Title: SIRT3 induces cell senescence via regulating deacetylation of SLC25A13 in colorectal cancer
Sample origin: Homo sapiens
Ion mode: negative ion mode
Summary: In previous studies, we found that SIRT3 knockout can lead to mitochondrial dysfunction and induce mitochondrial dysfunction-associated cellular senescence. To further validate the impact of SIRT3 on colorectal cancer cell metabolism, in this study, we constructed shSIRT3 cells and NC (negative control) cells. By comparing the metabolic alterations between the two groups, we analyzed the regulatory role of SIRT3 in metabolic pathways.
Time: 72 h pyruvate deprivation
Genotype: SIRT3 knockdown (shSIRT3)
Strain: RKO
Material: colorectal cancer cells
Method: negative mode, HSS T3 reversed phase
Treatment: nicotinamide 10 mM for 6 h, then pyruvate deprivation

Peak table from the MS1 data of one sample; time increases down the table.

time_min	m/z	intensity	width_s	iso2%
11.16	467.295	4.2e5	19	-
11.16	166.049	3.4e5	17	-
11.16	469.255	3.4e5	63	-
11.16	636.347	3.2e5	22	-
11.16	687.540	2.8e5	63	-
11.16	193.085	2.7e5	5	-
11.16	818.587	2.4e5	86	-
11.16	78.917	2.0e5	26	-
11.16	857.668	1.7e5	30	-
11.16	538.349	1.5e5	8	-
11.17	510.281	1.1e6	6	-
11.17	585.349	2.4e5	14	-
11.17	640.289	1.6e5	4	-
11.17	134.070	1.5e5	16	-
11.19	293.178	1.0e6	42	-
11.19	331.248	5.9e5	7	-
11.19	473.180	4.7e5	6	-
11.19	508.338	4.3e5	25	-
11.19	621.302	4.0e5	49	-
11.19	689.493	1.9e5	25	-
11.21	446.230	4.8e5	5	-
11.21	620.290	4.5e5	59	-
11.22	466.292	1.3e6	22	-
11.22	483.271	6.8e5	67	-
11.22	556.269	2.1e5	65	-
11.22	528.308	1.7e5	23	-
11.24	241.143	9.0e5	6	-
11.24	282.206	7.6e5	4	-
11.24	718.526	2.6e5	38	-
11.24	584.297	2.2e5	63	-
11.24	437.266	2.0e5	32	-
11.24	525.300	1.6e5	13	-
11.26	214.133	9.6e5	8	-
11.26	534.281	4.4e5	9	-
11.26	673.375	3.5e5	4	-
11.26	829.640	3.0e5	53	-
11.26	566.381	2.5e5	9	-
11.26	146.034	1.8e5	8	-
11.26	715.278	1.6e5	9	-
11.27	227.127	6.5e5	5	-
11.27	321.131	3.9e5	4	-
11.27	382.071	3.7e5	4	-
11.27	846.531	2.3e5	11	-
11.27	120.018	1.5e5	7	-
11.29	422.326	1.7e6	4	-
11.29	619.286	1.3e6	66	-
11.29	491.191	1.2e6	5	-
11.29	313.237	8.4e5	11	-
11.29	504.308	3.3e5	28	-
11.29	299.149	3.2e5	5	-
11.29	584.337	3.1e5	21	-
11.29	815.553	2.3e5	57	-
11.29	564.328	2.0e5	17	-
11.29	736.547	1.5e5	19	-
11.29	281.247	1.5e5	17	-
11.30	435.250	3.0e5	56	-
11.30	546.282	2.8e5	7	-
11.32	497.346	3.7e5	7	-
11.32	610.370	2.7e5	21	-
11.32	191.106	2.0e5	4	-
11.32	141.587	1.8e5	16	-
11.34	634.331	1.7e6	20	-
11.34	556.316	1.4e6	18	-
11.34	583.334	1.2e6	20	-
11.34	558.311	5.0e5	14	-
11.34	712.273	4.8e5	21	97
11.34	816.609	3.3e5	69	-
11.34	96.837	3.3e5	29	-
11.34	604.372	2.5e5	8	-
11.34	305.247	2.5e5	24	-
11.34	876.572	1.9e5	48	-
11.34	666.269	1.8e5	19	-
11.34	565.907	1.5e5	8	-
11.35	801.545	1.4e6	76	-
11.35	638.274	9.6e5	17	-
11.35	187.132	9.1e5	5	-
11.35	353.047	7.6e5	5	-
11.35	173.924	6.8e5	39	-
11.35	434.175	3.5e5	21	-
11.35	211.132	3.4e5	7	-
11.35	722.509	3.1e5	42	-
11.35	812.538	2.5e5	68	-
11.35	752.531	2.4e5	40	-
11.35	604.300	2.3e5	14	-
11.35	767.541	2.0e5	52	-
11.35	605.355	1.8e5	7	-
11.35	874.486	1.7e5	17	-
11.35	113.059	1.7e5	17	-
11.35	154.049	1.6e5	6	-
11.37	790.593	1.6e6	86	-
11.37	779.559	1.0e6	80	-
11.37	481.255	6.4e5	93	-
11.37	257.175	4.4e5	4	-
11.37	816.572	3.6e5	62	-
11.37	511.303	3.6e5	79	-
11.37	452.313	3.3e5	14	-
11.37	83.064	2.8e5	70	-
11.37	733.547	2.7e5	49	-
11.37	616.360	2.5e5	12	-
11.37	750.575	2.3e5	28	-
11.37	259.154	2.2e5	4	-
11.37	323.167	1.7e5	31	-
11.37	272.168	1.5e5	7	-
11.39	806.580	1.5e6	86	-
11.39	597.302	1.2e6	92	-
11.39	827.561	5.6e5	71	-
11.39	197.019	4.7e5	4	-
11.39	496.303	4.6e5	4	-
11.39	283.136	4.3e5	53	-
11.39	552.271	3.3e5	88	-
11.39	793.534	3.0e5	64	-
11.39	794.543	2.6e5	53	-
11.39	507.290	2.1e5	51	-
11.39	86.395	1.9e5	65	-
11.39	118.049	1.9e5	31	-
11.39	89.510	1.8e5	30	-
11.39	119.023	1.7e5	69	-
11.39	484.274	1.7e5	16	-
11.39	92.289	1.6e5	22	-
11.40	750.524	2.0e6	77	-
11.40	832.598	8.5e5	84	-
11.40	509.286	8.0e5	75	-
11.40	586.343	4.0e5	7	-
11.40	415.316	3.3e5	4	-
11.40	723.497	2.4e5	27	-
11.40	269.138	1.8e5	10	-
11.40	335.222	1.7e5	12	-
11.40	583.286	1.5e5	8	-
11.42	764.578	6.3e5	66	-
11.42	287.222	4.9e5	7	-
11.42	719.532	4.7e5	58	-
11.42	870.544	2.9e5	33	-
11.42	819.551	2.0e5	62	-
11.42	163.896	1.8e5	30	-
11.44	524.334	1.7e6	16	-
11.44	522.282	1.6e6	71	-
11.44	790.556	6.0e5	80	-
11.44	494.251	2.7e5	56	-
11.44	83.169	1.7e5	29	-
11.44	152.034	1.5e5	17	-
11.45	828.573	1.4e6	84	-
11.45	788.578	6.9e5	83	-
11.45	506.287	6.3e5	80	-
11.45	855.656	4.5e5	77	-
11.45	582.282	2.7e5	83	-
11.45	405.172	2.6e5	20	-
11.45	821.565	2.2e5	58	-
11.45	760.546	2.0e5	41	-
11.45	622.306	1.5e5	25	-
11.47	763.529	4.2e5	59	-
11.47	818.551	2.0e5	28	-
11.47	463.283	1.6e5	20	-
11.49	112.039	2.0e5	33	-
11.50	328.230	2.8e5	19	-
11.50	207.138	2.5e5	7	-
11.50	838.593	2.2e5	53	-
11.50	494.324	2.0e5	18	-
11.50	816.497	1.5e5	15	-
11.52	798.526	6.7e5	64	-
11.52	853.576	3.2e5	70	-
11.52	525.301	2.8e5	22	-
11.52	91.028	2.7e5	64	-
11.52	814.594	2.5e5	46	-
11.52	533.287	2.5e5	52	-
11.52	872.560	2.5e5	36	-
11.52	213.148	2.4e5	5	-
11.52	502.269	2.3e5	4	-
11.52	104.024	1.5e5	8	-
11.54	745.548	1.4e6	71	-
11.54	749.568	9.2e5	80	-
11.54	762.526	8.4e5	76	-
11.54	829.577	8.2e5	70	-
11.54	86.284	4.7e5	78	-
11.54	89.175	4.1e5	80	-
11.54	789.581	3.6e5	65	-
11.54	856.659	2.9e5	71	-
11.54	747.495	2.8e5	81	-
11.54	255.105	2.7e5	56	-
11.54	848.471	2.6e5	28	-
11.54	844.528	2.5e5	44	-
11.54	86.282	2.4e5	77	-
11.54	86.060	2.4e5	66	-
11.54	89.286	2.0e5	70	-
11.54	215.164	1.8e5	4	-
11.54	83.063	1.6e5	69	-
11.54	856.603	1.6e5	74	-
11.55	749.514	2.1e6	74	-
11.55	762.562	1.2e6	68	-
11.55	824.542	1.0e6	76	-
11.55	722.495	5.0e5	58	-
11.55	720.478	4.2e5	66	-
11.55	569.271	3.9e5	36	-
11.55	792.532	3.6e5	40	-
11.55	89.173	2.1e5	75	-
11.55	90.008	1.6e5	17	-
11.57	826.557	9.9e5	82	-
11.57	492.308	6.0e5	17	-
11.57	89.399	3.6e5	80	-
11.57	630.369	2.2e5	4	-
11.57	720.535	2.0e5	56	-
